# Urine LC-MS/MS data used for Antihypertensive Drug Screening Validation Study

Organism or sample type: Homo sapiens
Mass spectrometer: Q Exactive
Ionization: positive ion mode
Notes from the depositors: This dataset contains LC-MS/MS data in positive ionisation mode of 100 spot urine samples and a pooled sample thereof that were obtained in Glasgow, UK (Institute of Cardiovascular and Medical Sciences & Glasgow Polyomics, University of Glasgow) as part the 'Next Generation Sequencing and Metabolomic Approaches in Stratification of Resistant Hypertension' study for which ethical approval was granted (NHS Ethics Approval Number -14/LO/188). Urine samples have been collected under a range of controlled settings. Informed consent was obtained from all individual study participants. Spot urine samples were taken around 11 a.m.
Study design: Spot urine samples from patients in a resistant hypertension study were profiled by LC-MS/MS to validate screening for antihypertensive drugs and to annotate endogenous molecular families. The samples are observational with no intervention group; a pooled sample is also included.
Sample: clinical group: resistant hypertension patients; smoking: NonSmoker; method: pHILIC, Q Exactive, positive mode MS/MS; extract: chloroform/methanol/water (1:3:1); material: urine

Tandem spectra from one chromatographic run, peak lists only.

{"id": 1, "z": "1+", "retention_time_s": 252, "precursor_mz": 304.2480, "x": [53.0027,55.0547,69.0700,111.1163,115.0543,199.1683,201.0562], "h": [67,128,796,999,96,118,67]}

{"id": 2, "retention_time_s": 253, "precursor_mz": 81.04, "x": [53.9978,54.0343], "h": [352,999]}

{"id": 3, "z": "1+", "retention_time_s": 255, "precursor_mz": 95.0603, "x": [53.9977,54.0343,67.0289,95.0598], "h": [999,743,31,116]}

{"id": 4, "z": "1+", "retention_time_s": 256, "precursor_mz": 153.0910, "x": [55.0546,67.0544,91.0543,93.0700,95.0495,103.1151,107.0856,110.0969,111.0808,153.0901], "h": [59,67,78,218,127,60,100,138,999,130]}

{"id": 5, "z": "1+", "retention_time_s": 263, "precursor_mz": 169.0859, "x": [69.0334,81.0696,85.0650,99.0802,109.0644,111.0441,123.0806,127.0749,151.0759,169.0848], "h": [343,240,126,144,539,999,416,689,212,743]}

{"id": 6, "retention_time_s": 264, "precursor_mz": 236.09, "x": [62.9295,64.9275,133.0645,161.0599,171.8695,189.8798,194.8855,212.8978], "h": [203,231,25,69,59,999,21,525]}

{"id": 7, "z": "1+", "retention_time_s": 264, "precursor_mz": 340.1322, "x": [81.0697,89.0390,91.0544,110.0959,125.1079,126.0916,127.1227,143.0945,153.1027,340.1343], "h": [150,414,118,999,120,130,812,126,307,591]}

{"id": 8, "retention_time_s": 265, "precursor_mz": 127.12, "x": [86.0965,110.0969,127.1224], "h": [477,221,999]}

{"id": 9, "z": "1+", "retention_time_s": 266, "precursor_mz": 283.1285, "x": [79.0538,84.0445,84.0809,95.0495,109.0645,130.0501,137.0592,147.0768,154.0864,178.1218], "h": [35,496,125,36,999,391,422,97,159,129]}

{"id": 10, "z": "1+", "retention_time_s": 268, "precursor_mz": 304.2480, "x": [53.0026,55.0545,69.0701,83.0851,111.1165,199.1686], "h": [53,120,784,35,999,126]}

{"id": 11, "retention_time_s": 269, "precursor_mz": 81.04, "x": [53.9977,54.0342], "h": [311,999]}

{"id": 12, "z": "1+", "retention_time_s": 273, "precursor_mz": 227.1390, "x": [55.0547,70.0650,76.0396,83.0858,111.0807,125.0705,186.1121,209.1301], "h": [426,24,42,999,205,37,258,34]}
